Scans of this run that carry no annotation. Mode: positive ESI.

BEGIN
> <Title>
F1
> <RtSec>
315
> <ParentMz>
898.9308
166.041: 66%
168.035: 14%
201.091: 12%
205.085: 11%
212.050: 14%
217.086: 23%
229.087: 27%
230.088: 11%
371.113: 11%
398.109: 42%
410.111: 34%
412.113: 21%
444.116: 61%
447.119: 14%
456.119: 100%
457.125: 22%
458.116: 14%
459.119: 10%
END

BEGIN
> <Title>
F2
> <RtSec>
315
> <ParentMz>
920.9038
161.005: 9%
321.929: 8%
353.061: 9%
409.180: 8%
418.227: 8%
458.495: 8%
466.101: 100%
467.102: 32%
468.096: 21%
469.103: 17%
480.112: 14%
545.925: 8%
565.947: 8%
566.975: 9%
677.981: 15%
678.032: 10%
789.974: 13%
790.058: 9%
END

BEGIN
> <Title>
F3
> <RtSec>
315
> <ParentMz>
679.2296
133.087: 48%
179.030: 50%
193.043: 100%
208.891: 43%
209.053: 45%
210.046: 55%
216.068: 69%
273.043: 46%
289.098: 51%
299.077: 48%
300.025: 62%
335.310: 48%
342.200: 63%
424.207: 46%
490.688: 54%
560.374: 57%
566.028: 56%
653.165: 46%
END

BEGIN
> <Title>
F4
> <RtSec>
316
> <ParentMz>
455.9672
128.063: 32%
130.065: 25%
131.072: 22%
139.031: 15%
143.087: 11%
145.104: 11%
151.029: 14%
154.042: 20%
166.042: 66%
168.040: 11%
171.080: 29%
201.091: 100%
202.093: 17%
216.077: 26%
217.085: 40%
218.091: 12%
229.085: 56%
230.090: 17%
END

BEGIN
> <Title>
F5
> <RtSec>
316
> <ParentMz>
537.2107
179.147: 69%
194.071: 69%
197.063: 74%
234.027: 69%
234.935: 61%
254.029: 71%
272.071: 94%
305.017: 79%
317.162: 100%
322.050: 84%
351.034: 87%
353.051: 68%
413.856: 63%
420.171: 66%
431.188: 69%
438.043: 64%
475.223: 90%
528.704: 61%
END

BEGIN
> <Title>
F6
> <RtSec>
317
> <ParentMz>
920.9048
173.846: 37%
175.986: 42%
226.950: 46%
228.904: 36%
268.006: 35%
403.959: 44%
431.825: 35%
454.926: 38%
482.986: 39%
503.079: 39%
525.939: 38%
537.386: 39%
543.949: 35%
565.954: 35%
635.952: 43%
677.982: 86%
678.987: 39%
789.998: 100%
END

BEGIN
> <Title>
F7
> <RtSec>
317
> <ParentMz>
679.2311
179.030: 81%
193.048: 87%
194.054: 94%
231.246: 100%
253.050: 76%
257.988: 81%
263.157: 74%
347.961: 83%
352.176: 76%
377.718: 81%
461.171: 80%
545.651: 89%
553.546: 81%
568.048: 80%
612.566: 98%
617.066: 87%
650.255: 81%
656.782: 80%
END

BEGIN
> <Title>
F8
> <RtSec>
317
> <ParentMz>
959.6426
133.986: 70%
135.007: 27%
142.967: 39%
237.173: 31%
241.171: 27%
409.168: 26%
488.070: 28%
503.807: 26%
537.227: 30%
537.395: 100%
538.270: 27%
550.273: 27%
611.822: 27%
613.670: 43%
686.032: 29%
705.693: 29%
734.737: 33%
833.810: 30%
END

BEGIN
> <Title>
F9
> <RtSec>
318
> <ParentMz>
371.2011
95.087: 16%
95.992: 14%
161.102: 18%
195.067: 13%
207.037: 11%
211.204: 11%
213.231: 15%
231.903: 8%
245.877: 11%
249.165: 18%
266.142: 10%
268.214: 12%
268.262: 100%
269.266: 25%
269.297: 6%
334.167: 12%
END

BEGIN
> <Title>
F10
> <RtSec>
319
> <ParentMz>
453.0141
128.061: 52%
139.046: 52%
154.034: 42%
161.071: 50%
166.011: 37%
166.037: 61%
183.084: 60%
185.860: 60%
201.086: 53%
202.098: 40%
216.080: 57%
217.081: 93%
229.090: 100%
261.046: 52%
291.825: 55%
318.066: 51%
335.857: 37%
409.163: 36%
END

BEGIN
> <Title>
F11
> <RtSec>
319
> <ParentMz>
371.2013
113.005: 24%
132.931: 12%
134.106: 21%
141.043: 23%
183.057: 16%
183.980: 21%
211.198: 18%
233.105: 12%
268.015: 21%
268.263: 100%
269.259: 13%
270.919: 5%
280.136: 17%
324.050: 18%
338.133: 5%
END

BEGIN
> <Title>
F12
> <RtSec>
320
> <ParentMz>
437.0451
159.130: 24%
176.901: 22%
213.955: 19%
229.078: 28%
267.162: 24%
286.896: 29%
290.857: 22%
294.186: 23%
303.122: 100%
314.841: 32%
314.890: 29%
333.243: 32%
335.091: 22%
352.041: 24%
358.983: 16%
370.328: 22%
388.787: 17%
431.076: 26%
END

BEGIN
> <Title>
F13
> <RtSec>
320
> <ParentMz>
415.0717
107.085: 14%
107.972: 6%
111.050: 6%
115.055: 8%
116.057: 7%
117.073: 6%
119.087: 100%
120.088: 11%
134.104: 6%
135.081: 9%
137.089: 7%
145.097: 6%
154.116: 5%
156.091: 6%
193.147: 6%
248.138: 6%
322.390: 6%
389.183: 6%
END

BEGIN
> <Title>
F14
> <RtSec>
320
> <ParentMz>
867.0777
228.145: 4%
290.212: 3%
308.156: 4%
326.031: 3%
426.049: 3%
437.203: 7%
439.198: 5%
453.166: 100%
454.171: 35%
455.169: 14%
456.175: 4%
645.785: 3%
END

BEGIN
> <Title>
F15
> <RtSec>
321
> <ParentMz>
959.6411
152.984: 44%
285.895: 38%
335.044: 33%
435.696: 34%
437.183: 100%
438.199: 40%
446.770: 43%
477.894: 45%
488.094: 36%
537.152: 34%
537.379: 51%
598.246: 48%
623.017: 45%
643.400: 41%
722.642: 40%
791.051: 53%
921.004: 36%
950.304: 38%
END

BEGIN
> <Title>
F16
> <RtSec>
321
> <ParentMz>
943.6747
107.967: 38%
436.897: 23%
437.196: 100%
437.759: 28%
438.186: 25%
513.195: 36%
518.719: 23%
565.138: 23%
596.738: 33%
627.292: 22%
638.015: 28%
675.034: 25%
705.634: 25%
710.660: 28%
780.795: 23%
859.433: 28%
889.258: 30%
940.012: 25%
END

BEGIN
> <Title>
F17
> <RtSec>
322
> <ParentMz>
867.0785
437.188: 5%
453.165: 100%
454.169: 28%
455.171: 12%
456.167: 4%
END

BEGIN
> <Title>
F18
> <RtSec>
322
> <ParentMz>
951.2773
129.905: 8%
153.913: 9%
215.063: 10%
356.044: 8%
356.378: 8%
412.871: 8%
437.191: 100%
438.193: 40%
439.188: 18%
439.251: 7%
458.226: 8%
525.176: 9%
543.128: 10%
650.746: 7%
677.383: 12%
777.734: 7%
819.258: 9%
939.115: 11%
END

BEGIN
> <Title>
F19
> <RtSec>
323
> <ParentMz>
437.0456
121.089: 44%
162.946: 48%
178.057: 61%
211.068: 65%
249.208: 59%
251.059: 74%
295.173: 65%
302.865: 47%
302.927: 55%
303.101: 100%
303.128: 86%
315.325: 73%
349.168: 61%
361.337: 56%
404.931: 50%
407.194: 51%
432.350: 45%
434.861: 50%
END

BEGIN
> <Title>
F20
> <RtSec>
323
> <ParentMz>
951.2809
168.203: 12%
216.917: 12%
278.201: 11%
317.974: 11%
337.263: 11%
437.101: 11%
437.193: 100%
438.194: 40%
438.235: 16%
438.692: 12%
439.208: 11%
472.363: 11%
564.792: 11%
570.103: 16%
602.631: 11%
647.709: 11%
693.060: 11%
856.769: 14%
END

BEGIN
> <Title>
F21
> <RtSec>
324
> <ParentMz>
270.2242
98.064: 31%
103.979: 31%
119.067: 35%
128.982: 25%
135.078: 22%
156.179: 28%
158.187: 100%
159.193: 70%
167.041: 40%
174.990: 31%
180.022: 40%
180.041: 42%
208.153: 33%
209.850: 25%
218.127: 28%
228.891: 36%
242.989: 30%
260.073: 34%
END

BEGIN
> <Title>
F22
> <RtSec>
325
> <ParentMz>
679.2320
100.929: 65%
159.067: 68%
193.046: 53%
195.098: 46%
389.255: 57%
396.874: 61%
434.953: 67%
445.287: 51%
445.833: 57%
454.167: 62%
459.118: 57%
471.828: 48%
567.104: 48%
575.128: 49%
591.258: 47%
609.147: 52%
630.697: 61%
677.449: 100%
END

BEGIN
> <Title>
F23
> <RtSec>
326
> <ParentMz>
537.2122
135.006: 75%
155.009: 95%
225.800: 82%
230.928: 64%
249.064: 82%
257.061: 80%
270.268: 66%
311.927: 73%
340.009: 64%
369.214: 73%
387.172: 80%
421.882: 84%
430.799: 68%
462.831: 70%
481.150: 100%
484.653: 100%
513.619: 66%
535.318: 82%
END

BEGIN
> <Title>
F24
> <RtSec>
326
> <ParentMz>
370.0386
103.055: 17%
105.070: 100%
106.072: 11%
112.981: 10%
129.065: 10%
132.086: 12%
135.120: 12%
142.140: 12%
153.017: 79%
154.023: 20%
165.020: 14%
187.032: 12%
209.081: 92%
210.086: 15%
221.074: 11%
223.054: 12%
240.841: 11%
314.096: 11%
END

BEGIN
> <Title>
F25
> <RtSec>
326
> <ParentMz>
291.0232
145.059: 9%
159.069: 8%
159.120: 5%
160.070: 15%
161.061: 12%
161.099: 11%
162.068: 16%
189.052: 12%
190.061: 100%
190.964: 3%
191.070: 26%
192.074: 14%
193.007: 14%
203.067: 14%
249.070: 20%
249.802: 6%
250.070: 12%
275.027: 8%
END

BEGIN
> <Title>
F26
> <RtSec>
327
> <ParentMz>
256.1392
98.971: 29%
105.067: 100%
106.073: 42%
131.070: 25%
145.955: 45%
209.110: 25%
211.065: 35%
212.984: 32%
224.943: 41%
225.062: 40%
229.949: 32%
234.950: 21%
240.174: 9%
242.025: 36%
END

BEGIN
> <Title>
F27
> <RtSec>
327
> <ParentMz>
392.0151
105.068: 100%
107.070: 43%
170.020: 42%
192.985: 43%
223.030: 35%
235.020: 36%
245.003: 41%
265.037: 41%
266.980: 43%
286.032: 32%
295.047: 38%
314.117: 34%
322.060: 33%
323.065: 36%
326.073: 32%
340.067: 37%
341.056: 38%
359.066: 33%
END

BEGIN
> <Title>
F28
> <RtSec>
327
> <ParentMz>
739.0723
105.070: 100%
106.073: 6%
153.017: 3%
209.080: 23%
210.081: 3%
221.082: 9%
222.040: 5%
249.075: 5%
278.101: 58%
279.103: 11%
314.095: 4%
370.163: 93%
371.165: 21%
737.498: 6%
END

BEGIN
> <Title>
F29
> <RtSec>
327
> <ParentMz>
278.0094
97.989: 32%
123.006: 7%
131.861: 32%
136.079: 37%
146.058: 41%
153.015: 35%
155.088: 35%
161.051: 36%
165.018: 100%
166.042: 31%
177.030: 57%
195.963: 25%
203.881: 35%
208.893: 30%
216.144: 41%
222.042: 45%
252.970: 34%
271.995: 38%
END

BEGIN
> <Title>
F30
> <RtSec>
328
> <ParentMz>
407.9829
105.030: 20%
105.070: 100%
110.976: 22%
230.024: 22%
238.038: 19%
248.982: 22%
266.996: 21%
277.040: 61%
295.052: 22%
301.087: 22%
309.236: 19%
323.041: 22%
323.074: 20%
324.092: 25%
341.067: 19%
348.673: 21%
358.079: 19%
405.187: 21%
END

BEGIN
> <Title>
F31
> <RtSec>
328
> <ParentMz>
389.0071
103.053: 14%
105.070: 100%
106.071: 17%
153.013: 11%
192.087: 10%
209.081: 22%
230.971: 10%
241.011: 10%
247.027: 19%
259.027: 10%
266.980: 15%
277.037: 14%
295.048: 16%
304.051: 19%
305.028: 14%
313.061: 14%
358.078: 12%
370.162: 15%
END

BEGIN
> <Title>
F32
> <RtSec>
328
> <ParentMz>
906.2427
256.879: 4%
341.662: 3%
408.099: 4%
408.122: 4%
414.123: 5%
482.237: 3%
529.238: 4%
532.636: 3%
536.253: 3%
536.801: 4%
537.392: 100%
538.396: 42%
539.397: 13%
540.379: 3%
541.515: 3%
680.344: 4%
777.259: 3%
830.065: 4%
END

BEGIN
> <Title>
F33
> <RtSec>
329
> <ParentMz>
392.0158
103.056: 22%
105.071: 100%
106.072: 27%
202.958: 20%
213.011: 17%
241.014: 23%
247.027: 24%
248.975: 31%
259.026: 33%
265.041: 24%
266.982: 27%
277.036: 29%
283.050: 21%
295.051: 23%
296.052: 22%
314.051: 18%
323.063: 24%
340.077: 39%
END

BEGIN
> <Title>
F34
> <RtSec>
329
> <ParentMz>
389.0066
103.053: 14%
105.070: 100%
153.017: 17%
209.078: 12%
221.083: 12%
230.965: 11%
249.034: 12%
259.028: 22%
266.982: 12%
277.037: 17%
283.048: 10%
284.990: 15%
287.025: 20%
295.042: 23%
304.052: 20%
305.035: 17%
323.050: 12%
326.068: 12%
END

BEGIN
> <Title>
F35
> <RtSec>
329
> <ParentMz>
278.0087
102.952: 21%
105.070: 20%
132.076: 20%
133.062: 21%
135.011: 24%
137.021: 22%
146.063: 18%
164.030: 22%
165.017: 100%
191.066: 20%
193.015: 14%
194.045: 16%
207.025: 18%
221.085: 16%
222.038: 20%
225.985: 14%
247.101: 15%
259.117: 28%
END

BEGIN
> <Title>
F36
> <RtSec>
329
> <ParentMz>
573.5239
105.070: 100%
106.074: 10%
165.022: 10%
209.082: 13%
241.015: 10%
259.021: 12%
265.037: 14%
277.040: 15%
278.101: 20%
295.048: 13%
301.072: 9%
304.045: 10%
370.161: 10%
371.168: 10%
408.106: 28%
409.116: 12%
426.120: 20%
444.133: 15%
END

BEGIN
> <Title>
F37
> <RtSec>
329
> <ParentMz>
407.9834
103.055: 20%
105.070: 100%
106.072: 22%
157.105: 23%
168.981: 21%
179.038: 22%
201.973: 24%
204.977: 20%
214.063: 25%
217.084: 22%
225.139: 20%
259.024: 40%
261.033: 20%
295.054: 31%
304.045: 32%
306.046: 21%
342.056: 21%
368.098: 23%
END

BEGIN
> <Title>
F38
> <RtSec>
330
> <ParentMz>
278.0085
118.068: 51%
148.891: 40%
152.003: 30%
153.016: 27%
165.022: 100%
182.848: 5%
183.228: 20%
196.976: 27%
205.029: 37%
220.872: 34%
221.005: 36%
221.079: 40%
222.045: 42%
237.943: 25%
238.979: 34%
END

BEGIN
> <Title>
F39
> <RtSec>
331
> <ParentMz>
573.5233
105.070: 82%
106.077: 97%
137.135: 52%
165.092: 51%
173.115: 62%
183.071: 52%
209.081: 91%
277.038: 54%
278.047: 57%
286.029: 68%
408.105: 86%
409.117: 58%
426.119: 100%
427.127: 70%
438.192: 58%
444.129: 69%
446.152: 49%
493.133: 59%
END

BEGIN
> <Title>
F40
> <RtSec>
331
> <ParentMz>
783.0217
106.998: 10%
119.085: 10%
135.085: 14%
250.895: 11%
288.932: 10%
392.140: 11%
396.208: 12%
410.307: 11%
412.742: 10%
414.132: 100%
414.183: 12%
415.111: 11%
415.218: 11%
491.336: 10%
537.402: 13%
621.176: 11%
706.142: 10%
777.241: 11%
END

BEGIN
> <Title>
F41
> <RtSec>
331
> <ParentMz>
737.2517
99.995: 9%
105.071: 100%
106.075: 12%
193.015: 11%
209.078: 21%
278.103: 26%
312.131: 9%
326.070: 9%
329.038: 9%
365.328: 10%
368.198: 10%
370.165: 57%
371.166: 12%
407.868: 10%
414.126: 9%
415.148: 9%
426.822: 9%
437.190: 11%
END

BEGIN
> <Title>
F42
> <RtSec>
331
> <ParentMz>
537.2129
137.089: 84%
195.078: 100%
219.148: 66%
236.977: 82%
259.037: 66%
273.060: 48%
289.155: 57%
315.123: 61%
322.068: 100%
351.978: 66%
374.322: 50%
375.312: 64%
392.134: 96%
396.870: 52%
414.130: 48%
473.437: 61%
495.093: 68%
531.921: 54%
END

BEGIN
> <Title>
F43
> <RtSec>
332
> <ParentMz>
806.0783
156.948: 19%
251.024: 18%
260.076: 17%
273.175: 17%
292.907: 16%
301.194: 18%
303.121: 14%
321.201: 16%
390.178: 16%
392.167: 15%
437.192: 100%
437.896: 19%
438.202: 15%
451.515: 16%
484.408: 16%
649.148: 16%
653.028: 17%
737.469: 16%
END

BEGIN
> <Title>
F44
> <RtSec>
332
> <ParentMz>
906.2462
338.913: 29%
385.889: 31%
392.122: 23%
392.292: 28%
427.793: 26%
437.180: 34%
500.769: 25%
507.082: 26%
519.200: 32%
537.390: 100%
538.400: 46%
539.426: 25%
564.103: 34%
580.826: 25%
676.209: 24%
737.939: 24%
821.191: 35%
846.292: 30%
END

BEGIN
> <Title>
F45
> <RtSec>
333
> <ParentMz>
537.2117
256.867: 82%
259.043: 100%
309.874: 77%
322.065: 55%
354.859: 55%
369.218: 84%
401.215: 66%
405.172: 77%
406.286: 66%
407.221: 50%
449.146: 80%
463.705: 23%
494.124: 73%
517.221: 41%
534.417: 52%
535.378: 55%
END

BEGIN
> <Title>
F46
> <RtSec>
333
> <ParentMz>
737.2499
136.003: 37%
213.202: 32%
226.956: 43%
240.091: 32%
258.102: 32%
356.845: 40%
365.149: 32%
366.931: 32%
370.183: 45%
376.964: 39%
408.323: 32%
437.178: 100%
448.126: 32%
522.853: 32%
562.072: 46%
566.488: 32%
569.153: 35%
680.912: 35%
END

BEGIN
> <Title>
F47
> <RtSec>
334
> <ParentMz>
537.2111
175.063: 80%
209.041: 68%
233.190: 70%
245.942: 50%
284.266: 55%
312.940: 55%
321.190: 100%
322.243: 61%
324.165: 43%
326.998: 39%
336.076: 57%
338.093: 52%
369.230: 46%
371.839: 66%
422.860: 46%
434.704: 30%
534.325: 39%
535.364: 46%
END

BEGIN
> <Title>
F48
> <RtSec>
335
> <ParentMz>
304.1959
152.998: 22%
162.058: 18%
162.134: 9%
212.234: 100%
213.242: 5%
214.858: 10%
219.867: 19%
251.109: 17%
261.078: 18%
284.356: 12%
END

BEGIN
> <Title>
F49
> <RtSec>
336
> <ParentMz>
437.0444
133.101: 74%
155.066: 48%
164.045: 85%
171.120: 65%
190.113: 9%
215.083: 67%
262.111: 96%
282.824: 100%
288.151: 56%
303.125: 67%
308.373: 96%
312.043: 76%
355.189: 65%
410.166: 39%
419.172: 80%
433.149: 33%
434.239: 9%
435.048: 22%
END

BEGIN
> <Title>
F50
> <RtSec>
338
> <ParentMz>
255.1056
105.068: 100%
105.963: 56%
116.132: 26%
139.051: 40%
140.973: 35%
149.131: 40%
172.978: 44%
183.031: 38%
197.093: 42%
208.891: 41%
214.051: 33%
222.101: 5%
237.115: 31%
238.142: 36%
252.044: 18%
END

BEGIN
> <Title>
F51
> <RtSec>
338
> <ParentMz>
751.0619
245.119: 33%
296.128: 38%
305.914: 34%
338.100: 39%
384.841: 45%
409.151: 31%
431.113: 37%
437.186: 100%
450.847: 39%
465.854: 31%
502.851: 34%
516.618: 40%
524.228: 46%
537.377: 33%
694.356: 32%
709.255: 33%
711.392: 33%
712.354: 34%
END

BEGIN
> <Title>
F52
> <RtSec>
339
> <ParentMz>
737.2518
196.814: 26%
204.880: 34%
253.779: 22%
311.182: 27%
323.160: 38%
403.135: 38%
415.265: 22%
437.189: 23%
438.192: 28%
497.057: 39%
503.155: 25%
507.078: 31%
511.281: 24%
582.117: 23%
622.055: 35%
709.695: 25%
735.492: 100%
735.643: 30%
END

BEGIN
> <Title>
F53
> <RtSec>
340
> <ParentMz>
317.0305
101.985: 31%
119.082: 29%
128.063: 26%
138.863: 29%
145.035: 37%
145.097: 25%
169.059: 25%
175.137: 36%
187.068: 32%
188.089: 39%
212.183: 25%
216.076: 69%
217.082: 80%
225.041: 27%
225.143: 27%
232.076: 25%
248.797: 30%
275.091: 100%
END

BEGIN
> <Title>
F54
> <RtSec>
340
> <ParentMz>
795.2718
282.911: 84%
289.880: 100%
323.165: 94%
370.899: 63%
385.134: 65%
425.113: 63%
438.838: 71%
466.774: 65%
483.887: 63%
488.134: 63%
554.468: 65%
564.050: 61%
581.310: 61%
668.040: 63%
739.188: 86%
745.201: 69%
792.086: 73%
793.560: 69%
END

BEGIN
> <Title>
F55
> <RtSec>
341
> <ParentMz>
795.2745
197.971: 69%
353.140: 89%
357.127: 71%
364.882: 89%
403.223: 100%
425.302: 84%
439.317: 75%
464.013: 65%
494.831: 76%
505.044: 69%
527.774: 75%
556.775: 73%
566.146: 71%
624.802: 78%
638.035: 65%
657.628: 69%
697.011: 82%
795.271: 65%
END

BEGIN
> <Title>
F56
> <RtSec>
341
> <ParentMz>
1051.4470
126.017: 10%
260.156: 12%
326.361: 11%
464.429: 15%
468.827: 11%
499.104: 11%
517.904: 14%
530.833: 12%
537.392: 100%
538.278: 10%
538.392: 20%
538.440: 10%
539.394: 22%
540.391: 11%
795.456: 10%
811.206: 10%
880.318: 11%
902.954: 14%
END

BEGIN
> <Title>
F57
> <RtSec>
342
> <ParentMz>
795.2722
95.961: 70%
105.069: 100%
193.909: 75%
214.955: 81%
226.953: 88%
284.198: 98%
318.851: 74%
343.117: 75%
367.171: 74%
417.015: 81%
504.097: 84%
535.825: 91%
547.926: 72%
642.184: 88%
693.002: 79%
701.410: 77%
731.766: 79%
786.299: 77%
END

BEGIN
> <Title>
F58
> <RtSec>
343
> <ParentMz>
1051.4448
118.974: 12%
224.802: 12%
321.836: 14%
343.132: 15%
359.104: 12%
430.898: 15%
497.478: 14%
534.301: 12%
537.392: 100%
537.484: 14%
537.548: 12%
538.397: 71%
539.387: 22%
775.161: 13%
848.841: 12%
888.842: 14%
923.100: 12%
933.311: 15%
END

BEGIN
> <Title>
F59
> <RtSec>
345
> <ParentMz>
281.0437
105.071: 100%
106.067: 31%
112.916: 28%
123.075: 24%
127.014: 36%
133.063: 90%
149.021: 37%
150.032: 30%
167.907: 33%
174.958: 27%
180.966: 22%
184.050: 22%
197.012: 41%
203.070: 32%
212.038: 35%
232.923: 44%
239.142: 25%
273.892: 19%
END

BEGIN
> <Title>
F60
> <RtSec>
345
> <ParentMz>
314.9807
129.072: 9%
184.050: 26%
187.113: 15%
199.067: 15%
199.115: 17%
212.040: 29%
213.057: 12%
223.090: 9%
227.028: 9%
227.071: 24%
228.076: 9%
229.078: 10%
230.980: 10%
255.061: 10%
269.748: 9%
283.059: 100%
283.100: 10%
284.061: 36%
END

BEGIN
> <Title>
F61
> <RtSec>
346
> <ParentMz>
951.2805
107.968: 14%
193.935: 15%
226.947: 14%
396.303: 17%
437.192: 100%
438.190: 47%
438.311: 22%
439.194: 14%
455.848: 16%
486.087: 14%
494.801: 15%
537.074: 15%
537.393: 92%
537.460: 18%
538.397: 57%
624.325: 17%
632.432: 17%
809.977: 15%
END

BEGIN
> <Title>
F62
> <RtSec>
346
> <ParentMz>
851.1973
179.966: 14%
207.017: 15%
367.682: 13%
403.899: 14%
437.193: 42%
442.113: 13%
453.908: 13%
475.765: 13%
537.393: 100%
538.390: 20%
539.078: 17%
539.396: 19%
551.197: 13%
633.063: 14%
633.438: 13%
635.298: 13%
655.981: 14%
807.978: 13%
END

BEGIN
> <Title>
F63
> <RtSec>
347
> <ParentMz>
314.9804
147.087: 10%
171.085: 11%
176.189: 11%
184.050: 29%
199.075: 20%
199.110: 10%
202.945: 11%
211.977: 11%
212.044: 28%
227.071: 24%
227.815: 10%
228.077: 17%
244.036: 11%
244.198: 10%
255.063: 12%
281.972: 12%
283.060: 100%
284.059: 22%
END

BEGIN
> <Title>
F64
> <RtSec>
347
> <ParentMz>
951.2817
128.955: 25%
135.004: 28%
137.931: 22%
358.159: 27%
360.014: 28%
382.787: 25%
434.206: 26%
437.187: 100%
438.193: 44%
447.760: 22%
460.155: 23%
526.852: 34%
537.383: 53%
538.427: 43%
539.387: 49%
673.309: 32%
718.338: 26%
810.930: 29%
END

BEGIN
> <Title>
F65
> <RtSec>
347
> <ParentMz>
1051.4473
184.812: 9%
192.941: 10%
244.994: 11%
299.133: 13%
345.130: 10%
404.139: 10%
409.309: 14%
482.042: 11%
483.997: 9%
503.226: 9%
511.435: 9%
514.211: 10%
537.399: 100%
538.399: 50%
539.390: 20%
541.795: 9%
633.004: 10%
635.048: 10%
END

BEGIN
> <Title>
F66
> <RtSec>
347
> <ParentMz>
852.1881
102.066: 29%
169.841: 20%
215.066: 27%
286.940: 19%
337.095: 37%
356.887: 19%
436.216: 24%
461.954: 22%
470.178: 19%
475.796: 20%
535.936: 23%
537.080: 20%
537.398: 100%
538.392: 75%
550.315: 27%
555.223: 18%
565.144: 18%
849.573: 20%
END

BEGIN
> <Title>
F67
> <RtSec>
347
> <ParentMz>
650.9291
151.976: 28%
189.016: 26%
193.049: 27%
198.072: 27%
216.909: 33%
223.917: 24%
226.154: 22%
235.940: 22%
309.174: 24%
337.068: 100%
337.113: 26%
338.075: 56%
343.144: 24%
367.866: 25%
407.178: 23%
444.359: 22%
515.024: 29%
553.504: 23%
END

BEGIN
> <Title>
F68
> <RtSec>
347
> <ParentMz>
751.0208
281.818: 33%
289.149: 35%
321.230: 34%
337.066: 30%
372.050: 32%
372.861: 34%
396.981: 29%
406.828: 31%
436.303: 32%
437.195: 100%
438.192: 46%
485.811: 37%
496.042: 31%
504.759: 30%
537.380: 42%
693.349: 37%
695.337: 47%
710.379: 42%
END

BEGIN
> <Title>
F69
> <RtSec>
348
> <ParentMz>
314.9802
95.918: 9%
147.007: 8%
153.071: 8%
169.063: 8%
199.076: 18%
200.077: 14%
216.982: 7%
227.073: 10%
240.042: 16%
251.242: 9%
254.150: 7%
268.034: 16%
269.036: 7%
282.734: 8%
282.962: 8%
283.060: 100%
284.064: 26%
285.057: 8%
END

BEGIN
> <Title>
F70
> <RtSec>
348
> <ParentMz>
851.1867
107.972: 17%
175.991: 17%
266.886: 16%
269.977: 18%
333.185: 19%
333.192: 16%
337.062: 26%
337.118: 20%
363.964: 17%
479.188: 15%
537.391: 100%
538.401: 65%
539.387: 22%
539.395: 15%
540.642: 15%
547.154: 15%
760.696: 16%
849.539: 20%
END

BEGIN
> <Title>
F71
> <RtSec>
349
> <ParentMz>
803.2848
128.957: 9%
129.985: 10%
135.002: 8%
155.009: 12%
220.937: 8%
289.159: 9%
292.771: 10%
336.266: 9%
357.267: 10%
421.172: 10%
454.727: 12%
461.129: 9%
516.447: 10%
537.306: 9%
537.392: 100%
538.400: 34%
539.391: 24%
739.157: 9%
END

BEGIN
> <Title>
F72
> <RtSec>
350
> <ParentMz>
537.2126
139.072: 84%
170.878: 79%
216.917: 59%
218.898: 62%
228.136: 81%
264.848: 100%
268.286: 64%
302.308: 76%
306.137: 59%
324.907: 67%
335.215: 55%
357.048: 53%
357.138: 74%
371.217: 62%
384.853: 66%
414.183: 57%
446.665: 76%
505.501: 74%
END

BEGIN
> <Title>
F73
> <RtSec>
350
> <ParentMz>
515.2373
105.069: 21%
115.022: 47%
143.019: 100%
145.021: 20%
161.021: 28%
190.967: 18%
197.088: 20%
226.091: 23%
227.923: 19%
241.159: 18%
250.182: 31%
342.830: 19%
344.188: 21%
405.172: 21%
441.164: 18%
467.054: 21%
496.290: 20%
513.281: 21%
END

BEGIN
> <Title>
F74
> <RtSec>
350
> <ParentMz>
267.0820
98.986: 100%
181.078: 10%
193.068: 4%
194.090: 7%
194.906: 11%
208.098: 7%
211.100: 8%
219.098: 10%
246.908: 11%
END

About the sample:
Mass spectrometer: maXis
Preparation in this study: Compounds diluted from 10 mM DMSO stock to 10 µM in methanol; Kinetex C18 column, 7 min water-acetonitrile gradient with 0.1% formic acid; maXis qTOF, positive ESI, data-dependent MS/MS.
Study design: Spectral library of NIH Natural Product Library compounds, each acquired as a single pure compound at 10 µM in methanol by LC-MS/MS. There is no biological comparison; the runs serve as reference spectra.
Run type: standard
Method: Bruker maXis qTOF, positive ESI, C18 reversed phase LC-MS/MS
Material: natural product library compound MLS001048954
Study: NIH Natural Products Library
